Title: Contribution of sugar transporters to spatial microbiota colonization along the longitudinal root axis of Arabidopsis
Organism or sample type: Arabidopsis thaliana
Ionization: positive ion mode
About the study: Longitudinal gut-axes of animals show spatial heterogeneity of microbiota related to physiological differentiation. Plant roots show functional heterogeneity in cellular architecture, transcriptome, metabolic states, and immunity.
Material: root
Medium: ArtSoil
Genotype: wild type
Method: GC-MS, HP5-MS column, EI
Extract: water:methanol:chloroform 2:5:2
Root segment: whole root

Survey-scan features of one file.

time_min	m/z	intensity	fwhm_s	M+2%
16.56	221.079	1.7e4	2	16
16.56	295.096	8.7e3	2	-
16.56	207.027	8.5e3	2	17
16.56	281.044	7.9e3	2	21
16.56	369.113	6.5e3	2	22
16.56	296.096	3.0e3	1	-
16.56	355.064	3.0e3	1	24
16.64	131.032	3.5e3	4	-
16.71	361.159	3.5e3	2	15
16.71	217.097	3.2e3	1	-
16.72	131.033	3.6e3	3	-
16.74	95.083	2.5e4	2	-
16.74	135.112	9.5e3	1	-
16.74	409.122	6.9e3	2	19
16.74	131.078	5.2e3	2	-
16.74	97.097	4.8e3	3	-
16.74	122.104	4.7e3	2	-
16.74	136.084	4.4e3	2	-
16.74	164.142	3.5e3	1	-
16.74	66.043	3.0e3	2	-
16.74	355.260	3.0e3	1	-
16.74	121.061	2.9e3	1	-
16.74	83.048	2.8e3	5	-
16.74	163.141	2.7e3	2	-
16.74	262.223	1.7e4	1	-
16.74	93.067	1.4e4	1	-
16.74	80.059	1.3e4	1	-
16.74	82.075	1.3e4	2	-
16.74	94.075	1.1e4	2	-
16.74	121.097	1.1e4	1	-
16.74	96.089	1.1e4	2	-
16.74	109.097	1.0e4	2	-
16.74	68.060	9.8e3	2	-
16.74	77.028	9.1e3	1	-
16.74	178.167	9.0e3	2	-
16.74	107.082	8.5e3	2	-
16.74	69.068	8.5e3	4	-
16.74	150.103	8.5e3	1	-
16.74	108.090	7.7e3	2	-
16.74	145.026	7.1e3	1	-
16.74	83.082	6.1e3	4	-
16.74	131.040	5.9e3	6	-
16.74	135.076	5.9e3	1	-
16.74	149.126	5.9e3	1	-
16.74	61.009	5.0e3	5	15
16.74	220.214	4.8e3	1	-
16.74	145.059	4.7e3	1	-
16.74	110.104	4.6e3	2	-
16.74	123.112	4.4e3	2	-
16.74	136.117	3.8e3	2	-
16.74	97.062	3.7e3	4	-
16.74	65.037	3.7e3	1	-
16.74	108.054	3.1e3	1	-
16.74	143.050	3.0e3	7	-
16.74	145.095	3.0e3	1	-
16.74	116.028	2.8e3	3	-
16.74	124.119	2.7e3	3	-
16.76	98.070	5.9e3	2	-
16.76	84.055	5.5e3	3	-
16.77	339.263	2.4e4	2	9
16.77	96.054	6.1e3	3	-
16.77	199.111	4.8e3	3	-
16.77	264.238	4.3e3	2	-
16.77	357.273	3.1e3	2	-
16.77	145.066	6.0e3	2	-
16.77	78.029	4.7e3	2	-
16.77	185.096	3.3e3	3	-
16.77	222.228	2.7e3	2	-
16.78	130.056	2.7e3	2	-
16.78	262.223	3.8e3	2	-
16.79	314.280	6.2e3	2	8
16.79	149.127	5.1e3	2	-
16.79	75.103	3.9e3	10	-
16.79	93.067	1.5e4	2	-
16.79	80.059	1.1e4	2	-
16.79	91.052	1.1e4	2	-
16.79	107.083	8.3e3	2	-
16.79	108.090	5.5e3	2	-
16.79	105.067	4.9e3	2	-
16.79	131.078	4.6e3	1	-
16.79	119.082	4.2e3	3	-
16.79	133.097	3.8e3	3	-
16.79	77.028	8.8e3	1	-
16.79	78.037	7.0e3	1	-
16.79	335.232	5.3e3	2	-
16.81	145.065	2.7e3	1	-
16.83	337.248	4.2e3	2	-
16.83	80.052	2.8e3	5	-
16.84	217.098	1.1e4	2	12
16.84	364.170	6.9e3	2	-
16.84	394.174	5.7e3	2	17
16.84	131.034	4.5e3	4	-
16.84	189.073	4.2e3	2	-
16.84	305.127	3.6e3	2	-
16.84	103.054	3.5e3	3	-
16.84	365.175	3.3e3	2	-
16.84	393.167	3.2e3	2	-
16.84	221.080	3.0e3	3	14
16.84	262.122	2.7e3	2	-
16.86	357.162	2.0e4	2	12
16.86	372.185	2.9e3	1	-
16.88	78.025	4.1e3	6	-
16.90	217.098	4.3e3	2	-
16.93	78.024	4.3e3	3	-
16.93	157.065	2.8e3	2	-
16.93	131.050	2.3e4	1	-
16.93	359.290	2.1e4	2	8
16.93	132.057	1.8e4	2	-
16.93	201.126	1.8e4	2	-
16.93	185.095	1.3e4	2	-
16.93	69.068	1.2e4	2	-
16.93	313.250	1.2e4	2	-
16.93	81.068	1.1e4	2	-
16.93	257.187	1.1e4	2	-
16.93	95.083	1.0e4	2	-
16.93	133.063	9.7e3	2	-
16.93	67.052	9.3e3	2	-
16.93	297.218	8.0e3	2	-
16.93	98.070	8.0e3	2	-
16.93	83.083	7.5e3	2	-
16.93	61.009	7.2e3	2	-
16.93	171.080	6.5e3	2	-
16.93	159.080	5.6e3	2	-
16.93	187.110	5.4e3	2	-
16.93	243.170	5.4e3	2	-
16.93	97.097	5.4e3	2	-
16.93	72.038	5.4e3	2	-
16.93	111.078	5.3e3	2	-
16.93	297.286	5.2e3	2	-
16.93	241.157	4.9e3	2	-
16.93	299.233	4.6e3	1	-
16.93	69.029	4.2e3	2	-
16.93	215.141	4.2e3	2	-
16.93	93.067	4.1e3	2	-
16.93	109.098	3.9e3	2	-
16.93	97.062	3.9e3	2	-
16.93	312.263	3.5e3	2	-
16.93	84.054	3.5e3	2	-
16.93	85.046	3.4e3	2	-
16.93	227.139	3.4e3	2	-
16.93	71.083	3.1e3	2	-
16.93	229.158	3.0e3	2	-
16.93	99.064	2.9e3	2	-
16.93	112.085	2.8e3	2	-
16.93	111.109	2.7e3	2	-
16.94	143.049	1.2e4	2	-
16.94	76.025	1.1e4	2	-
16.94	271.202	4.4e3	2	-
16.94	255.172	3.4e3	2	-
16.94	99.062	3.1e3	1	-
16.97	318.140	7.0e3	3	-
16.97	131.034	6.6e3	3	-
16.97	204.095	5.9e3	3	-
16.97	370.109	5.8e3	2	-
16.97	225.044	4.1e3	2	-
16.97	389.117	4.1e3	2	-
16.97	367.090	2.8e3	2	-
16.97	469.138	2.7e3	2	-
16.97	422.107	2.1e4	2	17
16.97	407.084	1.6e4	2	21
16.97	398.107	1.3e4	2	16
16.97	255.082	1.2e4	2	23
16.97	191.087	1.2e4	2	12
16.97	369.105	1.1e4	2	-
16.97	344.144	1.1e4	2	-
16.97	217.099	9.2e3	2	-
16.97	271.111	8.6e3	2	-
16.97	239.051	8.4e3	2	20
16.97	133.012	8.3e3	2	-
16.97	242.110	8.0e3	2	-
16.97	318.142	7.7e3	2	-
16.97	497.132	7.6e3	2	31
16.97	270.104	7.6e3	2	-
16.97	373.083	7.5e3	2	-
16.97	394.113	7.2e3	2	24
16.97	317.114	6.6e3	2	-
16.97	387.132	6.4e3	2	-
16.97	370.112	6.2e3	2	-
16.97	133.043	6.1e3	2	-
16.97	433.197	4.9e3	2	23
16.97	129.066	4.5e3	2	-
16.97	244.113	4.4e3	2	-
16.97	285.017	4.4e3	2	-
16.97	156.057	3.9e3	2	-
16.97	432.189	3.5e3	2	-
16.97	169.065	3.2e3	3	-
16.97	230.103	3.1e3	2	-
16.97	181.063	3.0e3	2	-
16.97	306.139	2.7e3	2	-
16.98	243.115	1.7e4	2	-
16.98	243.059	9.4e3	2	-
16.98	345.136	7.4e3	2	-
16.98	207.028	7.2e3	3	22
16.98	211.997	6.2e3	2	-
16.98	308.060	5.7e3	2	-
16.98	305.135	5.6e3	2	-
16.98	81.032	5.4e3	2	-
16.98	78.027	4.4e3	1	-
16.98	212.994	4.3e3	2	-
16.98	143.051	3.7e3	2	-
16.98	155.050	3.2e3	2	-
16.98	109.027	2.9e3	2	-
16.98	257.092	2.7e3	2	-
17.01	338.093	5.4e3	2	12
17.02	368.139	5.5e3	1	-
17.02	353.116	3.2e3	1	-
17.07	335.135	7.0e3	2	9
17.07	364.172	6.4e3	3	-
17.07	393.168	4.1e3	2	-
17.07	230.099	2.8e3	2	-
17.07	334.138	1.6e4	2	-
17.07	103.055	1.2e4	2	-
17.07	394.176	9.4e3	2	-
17.07	172.093	9.2e3	2	-
17.07	217.082	8.2e3	1	-
17.07	364.170	6.7e3	2	-
17.07	365.178	4.4e3	2	-
17.07	235.111	3.0e3	2	-
17.07	130.065	2.9e3	5	-
17.07	89.040	2.7e3	3	-
17.07	143.050	2.7e3	2	-
17.07	221.080	5.2e3	3	-
17.07	189.073	5.1e3	3	-
17.09	204.095	4.7e3	3	-
17.09	81.032	1.3e4	1	-
17.09	331.150	9.3e3	2	-
17.09	233.097	4.2e3	1	-
17.09	173.061	3.3e3	1	-
17.12	206.072	3.6e3	1	-
17.13	207.032	4.3e3	2	-
17.15	252.170	3.9e3	2	-
17.15	135.054	7.2e3	2	-
17.16	84.043	1.3e4	2	-
17.16	110.058	6.4e3	2	-
17.16	158.061	4.2e3	2	-
17.16	202.086	4.1e3	2	-
17.16	69.042	3.1e3	2	-
17.16	186.056	2.7e3	2	-
17.16	163.049	2.7e3	1	-
17.16	131.035	5.9e3	8	-
17.16	130.030	5.7e3	2	-
17.16	130.062	3.1e3	4	-
17.16	217.091	2.8e3	3	-
17.17	266.996	1.5e4	2	22
17.17	324.983	9.5e3	2	-
17.17	433.077	5.9e3	2	9
17.17	458.966	4.8e3	2	-
17.17	279.067	4.2e3	2	-
17.17	413.049	3.7e3	2	-
17.17	267.996	3.6e3	2	-
17.17	400.979	1.9e4	2	28
17.17	295.098	1.8e4	2	-
17.17	415.030	1.4e4	2	-
17.17	503.098	1.2e4	2	34
17.17	149.053	1.2e4	2	-
17.17	326.964	1.2e4	2	22
17.17	534.962	7.2e3	2	37
17.17	265.020	6.7e3	2	-
17.17	416.030	6.6e3	2	-
17.17	369.114	6.2e3	2	28
17.17	460.948	6.0e3	2	29
17.17	399.000	5.7e3	2	-
17.17	474.997	5.6e3	2	34
17.17	489.047	5.4e3	2	-
17.17	339.033	4.4e3	2	-
17.17	417.028	4.4e3	2	-
17.17	205.055	4.4e3	2	-
17.17	651.133	3.4e3	2	60
17.17	577.116	3.3e3	2	45
17.17	359.058	3.3e3	2	-
17.17	248.984	2.9e3	2	-
17.17	490.048	2.8e3	2	-
17.17	400.001	2.7e3	1	-
17.17	145.084	2.7e3	2	-
17.17	133.041	3.4e3	1	-
17.17	204.094	3.0e3	3	-
17.26	78.024	4.3e3	28	-
17.26	218.098	9.6e3	2	9
17.36	217.096	3.3e3	2	-
17.37	217.092	3.8e3	15	-
17.42	393.153	4.5e3	2	-
17.42	334.141	2.8e3	2	-
17.49	78.026	4.0e3	48	-
17.49	129.068	2.8e3	3	-
17.49	205.102	5.1e3	3	-
17.49	290.118	2.0e4	3	13
17.49	319.152	8.8e3	2	-
17.49	133.063	6.5e3	2	-
17.50	217.100	9.0e3	3	-
17.53	131.084	2.7e3	1	-
17.58	341.012	2.9e3	2	-
17.58	221.080	1.6e4	2	14
17.58	281.046	8.2e3	2	21
17.58	369.114	6.6e3	2	21
17.58	355.062	3.1e3	2	23
17.58	295.097	8.2e3	2	-
17.60	245.098	4.0e3	2	18
17.60	131.035	3.4e3	3	-
17.60	319.152	3.2e3	2	-
17.60	217.094	5.0e3	5	-
17.64	217.093	3.7e3	2	-
17.67	355.331	5.3e3	2	8
17.68	204.095	8.4e3	4	-
17.70	131.034	4.3e3	10	-
17.70	459.154	4.0e3	2	-
17.70	217.101	1.3e4	3	-
17.71	129.034	4.0e3	3	-
17.71	218.104	3.5e3	3	-
17.71	299.065	1.9e4	2	13
17.71	357.105	5.1e3	2	-
17.71	387.133	1.7e4	2	23
17.71	247.112	2.9e3	2	-
17.71	191.088	2.7e3	4	-
17.77	72.042	6.5e3	3	-
17.79	105.069	3.2e3	2	-
17.79	217.102	2.0e4	2	12
17.79	129.035	7.3e3	2	-
17.79	204.095	6.9e3	3	-
17.79	191.087	5.9e3	2	12
17.79	130.066	4.7e3	2	-
17.79	189.073	3.3e3	2	-
17.79	341.070	3.2e3	2	-
17.80	357.107	2.1e4	2	17
17.80	471.155	1.4e4	2	24
17.80	247.114	1.3e4	2	10
17.80	160.076	1.1e4	2	-
17.80	129.068	8.9e3	2	-
17.80	129.034	8.5e3	2	-
17.80	157.065	8.0e3	2	-
17.80	210.998	5.3e3	2	-
17.80	131.038	5.3e3	3	-
17.80	161.082	4.4e3	2	-
17.80	89.040	4.3e3	2	-
17.80	101.040	4.3e3	2	-
17.80	103.054	3.4e3	3	-
17.80	225.048	3.4e3	2	-
17.80	117.034	2.8e3	3	-
17.80	314.090	6.5e3	2	-
17.80	133.012	5.6e3	2	-
17.80	331.147	4.4e3	1	-
17.80	133.048	4.2e3	2	-
17.80	283.038	3.6e3	2	-
17.80	190.998	2.7e3	2	-
17.84	217.093	4.0e3	1	-
17.89	285.272	6.3e3	2	-
17.89	69.068	3.2e3	3	-
17.89	61.025	3.2e3	2	-
17.90	131.033	3.6e3	6	-
17.90	417.160	3.2e3	2	-
17.92	133.012	2.7e3	13	-
17.93	387.134	1.8e4	2	20
17.93	315.095	6.4e3	3	12
17.93	131.034	3.8e3	8	-
17.93	129.069	2.8e3	2	-
17.93	471.153	2.7e3	2	28
17.93	299.065	1.2e4	2	16
17.93	357.104	3.9e3	2	-
17.99	129.053	4.5e3	2	-
18.00	217.094	4.3e3	1	-
18.02	217.090	3.8e3	1	-
18.06	305.132	4.0e3	2	-
18.06	219.111	2.8e3	1	-
18.06	217.100	1.4e4	2	-
18.06	204.094	1.0e4	2	-
18.06	292.127	5.8e3	2	16
18.06	375.138	4.6e3	2	17
18.06	129.067	3.0e3	1	-
18.07	131.036	3.2e3	1	-
18.10	129.035	3.7e3	4	-
18.10	128.050	3.4e3	3	-
18.10	116.051	3.0e3	2	-
18.10	144.079	2.7e3	2	-
18.10	131.071	4.4e3	2	-
18.11	117.035	4.1e3	2	-
18.12	433.077	5.4e3	2	-
18.12	400.979	2.0e4	2	26
18.12	266.996	1.9e4	2	20
18.12	149.052	1.6e4	2	-
18.12	326.964	1.4e4	2	-
18.12	369.114	1.2e4	2	24
18.12	324.982	1.2e4	2	-
18.12	208.029	8.8e3	2	-
18.12	265.019	8.2e3	2	-
18.12	474.994	7.8e3	2	38
18.12	398.998	7.6e3	2	-
18.12	460.946	7.6e3	2	31
18.12	209.025	6.7e3	2	-
18.12	205.049	5.9e3	2	-
18.12	458.964	5.8e3	2	-
18.12	279.066	5.8e3	2	-
18.12	489.048	5.5e3	2	30
18.12	339.033	5.2e3	2	-
18.12	131.066	4.8e3	2	-
18.12	534.964	4.6e3	2	46
18.12	267.996	4.5e3	2	-
18.12	327.963	4.4e3	2	-
18.12	325.982	4.3e3	2	-
18.12	413.048	3.9e3	2	-
18.12	328.960	3.5e3	2	-
18.12	433.184	3.5e3	1	31
